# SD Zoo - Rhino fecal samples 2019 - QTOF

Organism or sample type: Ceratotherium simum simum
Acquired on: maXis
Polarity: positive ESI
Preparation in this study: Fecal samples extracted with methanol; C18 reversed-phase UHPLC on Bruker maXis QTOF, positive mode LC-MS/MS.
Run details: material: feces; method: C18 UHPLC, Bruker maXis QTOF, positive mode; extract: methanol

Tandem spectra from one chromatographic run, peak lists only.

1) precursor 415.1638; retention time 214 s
245.070; 100 / 263.080; 74 / 227.059; 57 / 209.049; 18 / 246.074; 9 / 264.086; 8 / 415.165; 6 / 281.089; 4 / 228.065; 4 / 171.032; 4 / 153.025; 3 / 189.045; 3

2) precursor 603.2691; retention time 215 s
415.165; 100 / 263.081; 64 / 245.070; 47 / 416.167; 25 / 227.062; 17 / 264.087; 10 / 417.173; 8 / 433.176; 7 / 281.095; 6 / 246.072; 5 / 228.059; 4 / 267.068; 2 / 255.120; 2

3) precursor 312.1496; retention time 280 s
253.087; 100 / 254.092; 16 / 267.101; 10 / 269.109; 10 / 287.115; 8 / 295.096; 6 / 288.123; 6 / 207.083; 6 / 119.089; 6 / 288.928; 5

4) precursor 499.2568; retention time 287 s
305.128; 100 / 287.118; 62 / 269.107; 50 / 306.127; 15 / 323.141; 13 / 499.251; 10 / 197.082; 9 / 307.134; 8 / 288.121; 7 / 237.112; 7 / 195.102; 6 / 267.120; 6 / 497.266; 6 / 309.132; 6 / 123.040; 5 / 231.089; 5 / 251.127; 5 / 213.079; 5

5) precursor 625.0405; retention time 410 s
622.028; 100 / 623.031; 20 / 540.007; 12 / 558.015; 6 / 477.991; 5 / 393.971; 3 / 413.977; 3 / 455.990; 3 / 625.037; 2

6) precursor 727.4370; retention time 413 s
727.435; 100 / 409.211; 8 / 291.234; 8 / 181.089; 7 / 155.101; 7 / 295.129; 6 / 209.080; 6 / 277.141; 5

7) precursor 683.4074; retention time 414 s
683.406; 100 / 177.088; 9 / 133.086; 8 / 235.132; 7 / 315.176; 6 / 123.041; 6 / 181.090; 6 / 681.359; 5 / 281.151; 5

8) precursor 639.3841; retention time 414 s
639.382; 100 / 219.140; 6 / 637.365; 6 / 109.066; 5 / 85.102; 5 / 334.179; 5

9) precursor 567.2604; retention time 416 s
565.244; 100 / 567.258; 21 / 537.247; 5 / 521.250; 3 / 506.227; 2

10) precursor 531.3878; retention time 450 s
531.386; 100 / 123.045; 4 / 209.081; 2 / 179.064; 2

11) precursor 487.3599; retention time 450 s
487.361; 100 / 209.080; 3 / 223.096; 2 / 347.187; 2

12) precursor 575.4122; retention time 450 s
575.414; 100 / 311.146; 7 / 237.113; 5 / 80.946; 5 / 123.039; 5 / 307.150; 5 / 239.089; 5 / 269.136; 4 / 125.096; 4 / 290.161; 4 / 155.000; 4

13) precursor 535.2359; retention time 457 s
535.232; 100 / 507.237; 15 / 532.391; 11 / 123.041; 11 / 251.127; 11 / 508.239; 10 / 463.255; 8 / 237.108; 7 / 197.079; 6 / 476.221; 6 / 533.276; 6 / 533.383; 6 / 293.137; 5 / 493.214; 5 / 307.153; 5

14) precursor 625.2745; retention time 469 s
622.028; 100 / 623.030; 26 / 540.005; 12 / 477.990; 6 / 393.971; 5 / 558.021; 4 / 475.993; 4 / 455.987; 4 / 541.007; 3 / 413.981; 2

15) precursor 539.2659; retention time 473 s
539.265; 100 / 237.109; 5 / 480.253; 3 / 524.244; 3 / 123.041; 3 / 291.122; 3 / 521.267; 2 / 295.149; 2 / 479.249; 2 / 169.084; 2 / 123.082; 2 / 238.118; 2 / 510.228; 2 / 525.246; 2 / 537.393; 2 / 165.053; 2 / 235.130; 2 / 181.085; 2

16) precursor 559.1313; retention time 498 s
559.130; 100 / 195.102; 10 / 123.044; 8 / 197.081; 6 / 193.084; 5 / 301.210; 5 / 287.012; 5 / 539.237; 5 / 255.119; 5 / 557.265; 4 / 556.308; 4 / 221.118; 4 / 325.173; 4

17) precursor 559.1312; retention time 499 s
559.132; 100 / 123.043; 16 / 237.113; 10 / 295.155; 9 / 311.150; 6 / 539.246; 6 / 301.214; 6 / 165.053; 5 / 197.076; 5 / 179.070; 5 / 251.091; 5 / 223.063; 5 / 557.258; 5 / 238.113; 5 / 195.101; 5 / 557.292; 5 / 177.111; 5 / 227.038; 5

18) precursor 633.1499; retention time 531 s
633.150; 100 / 123.041; 15 / 195.103; 8 / 225.062; 8 / 631.416; 7 / 311.145; 6 / 137.057; 6 / 237.109; 6 / 197.079; 6 / 309.157; 5 / 295.151; 5 / 205.083; 4 / 355.175; 4 / 181.086; 4 / 351.177; 4 / 165.094; 4 / 631.339; 4 / 209.080; 4

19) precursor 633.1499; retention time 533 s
633.150; 100 / 237.110; 4 / 223.065; 4 / 355.068; 4 / 181.081; 3 / 251.128; 3 / 295.150; 3 / 329.243; 3 / 358.067; 3 / 311.145; 3 / 225.064; 3 / 123.041; 3 / 253.141; 3 / 271.119; 3 / 329.158; 3 / 357.065; 2 / 293.172; 2 / 196.105; 2

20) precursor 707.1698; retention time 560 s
707.167; 100 / 705.382; 8 / 137.061; 8 / 355.071; 6 / 197.079; 6 / 177.088; 5 / 357.069; 5 / 301.063; 5 / 255.118; 4 / 323.145; 4 / 209.079; 4 / 237.111; 4 / 295.154; 4 / 356.068; 4 / 405.223; 4 / 705.523; 4 / 704.529; 4 / 265.112; 4

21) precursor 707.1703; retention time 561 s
707.169; 100 / 237.110; 4 / 357.067; 4 / 355.072; 4 / 193.084; 3 / 267.120; 3 / 705.404; 3 / 704.538; 3 / 299.066; 3 / 356.078; 2 / 197.078; 2 / 353.169; 2 / 137.057; 2 / 323.142; 2 / 285.014; 2 / 363.173; 2 / 163.073; 2 / 255.121; 2

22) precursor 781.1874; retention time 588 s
781.189; 100 / 237.107; 5 / 355.071; 5 / 356.072; 5 / 223.065; 4 / 381.188; 4 / 357.072; 4 / 423.204; 3 / 223.094; 3 / 299.058; 3 / 369.187; 3 / 209.079; 3 / 181.083; 3 / 251.128; 3 / 123.041; 3 / 255.121; 2 / 139.075; 2 / 137.057; 2

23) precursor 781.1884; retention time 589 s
781.189; 100 / 357.069; 6 / 123.041; 5 / 300.063; 4 / 385.182; 3 / 356.070; 3 / 355.070; 3 / 237.111; 3 / 299.065; 3 / 223.065; 3 / 277.142; 3 / 225.062; 3 / 181.084; 3 / 323.148; 2 / 437.216; 2 / 341.154; 2 / 779.422; 2 / 249.112; 2

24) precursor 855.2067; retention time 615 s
855.207; 100 / 123.042; 14 / 181.085; 10 / 267.123; 10 / 356.068; 10 / 209.079; 9 / 355.070; 9 / 197.079; 9 / 853.475; 8 / 369.188; 7 / 237.112; 7 / 359.030; 7 / 223.094; 6 / 299.062; 6 / 293.137; 6 / 358.070; 6 / 372.104; 5 / 371.103; 5

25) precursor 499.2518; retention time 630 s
237.110; 100 / 123.042; 69 / 181.084; 49 / 209.081; 29 / 195.102; 28 / 295.153; 23 / 197.078; 23 / 235.131; 22 / 499.253; 22 / 137.059; 22 / 251.128; 20 / 497.272; 19 / 179.068; 18 / 325.162; 17 / 238.114; 17 / 309.166; 16 / 253.142; 16 / 239.089; 16

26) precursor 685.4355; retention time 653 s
685.438; 100 / 123.043; 4 / 237.111; 3 / 323.150; 3 / 209.079; 3 / 137.058; 3 / 311.146; 3 / 197.080; 2 / 195.099; 2 / 683.332; 2 / 341.157; 2 / 295.151; 2 / 235.130; 2 / 369.192; 2 / 267.125; 2 / 325.163; 2 / 239.128; 2 / 181.083; 2

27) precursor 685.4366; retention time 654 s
685.437; 100 / 197.078; 3 / 123.041; 2 / 211.095; 2 / 137.056; 2 / 209.083; 2 / 237.110; 2 / 181.085; 2 / 381.189; 2 / 255.120; 2 / 193.082; 2 / 295.153; 2 / 195.098; 1 / 226.950; 1 / 311.148; 1 / 253.105; 1 / 251.127; 1 / 385.182; 1

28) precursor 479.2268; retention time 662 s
237.111; 100 / 123.042; 52 / 195.098; 31 / 351.176; 28 / 251.124; 26 / 295.147; 26 / 179.068; 24 / 235.132; 23 / 177.090; 22 / 209.082; 20 / 193.084; 19 / 477.315; 19 / 197.079; 19 / 277.140; 18 / 477.257; 18 / 205.043; 16 / 293.141; 15 / 309.132; 15

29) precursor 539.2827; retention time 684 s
282.280; 100 / 237.111; 25 / 295.152; 23 / 123.043; 23 / 283.281; 18 / 299.309; 18 / 209.079; 17 / 281.293; 16 / 235.130; 14 / 539.287; 13 / 181.085; 13 / 537.267; 12 / 195.102; 12 / 179.067; 11 / 193.084; 11 / 537.306; 10 / 351.182; 10 / 137.057; 10

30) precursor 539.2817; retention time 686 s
282.280; 100 / 237.111; 47 / 123.042; 40 / 195.099; 30 / 209.078; 26 / 537.266; 25 / 281.294; 22 / 283.284; 21 / 299.305; 20 / 181.084; 19 / 251.128; 18 / 351.178; 18 / 193.083; 17 / 295.152; 16 / 293.137; 15 / 179.069; 14 / 197.079; 13 / 137.058; 12

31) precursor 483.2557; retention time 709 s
237.111; 100 / 295.152; 64 / 123.042; 60 / 181.084; 54 / 209.078; 35 / 481.273; 33 / 223.095; 32 / 193.083; 32 / 235.132; 31 / 483.256; 29 / 195.100; 26 / 251.127; 26 / 179.069; 25 / 137.059; 23 / 353.192; 22 / 351.176; 19 / 311.183; 18 / 279.120; 17

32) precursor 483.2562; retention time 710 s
237.110; 100 / 295.154; 69 / 123.041; 57 / 181.084; 51 / 481.269; 40 / 193.084; 39 / 209.077; 39 / 179.068; 36 / 251.124; 35 / 195.099; 34 / 223.094; 31 / 197.078; 30 / 293.136; 29 / 235.132; 27 / 277.144; 25 / 351.180; 24 / 177.088; 23 / 209.115; 23
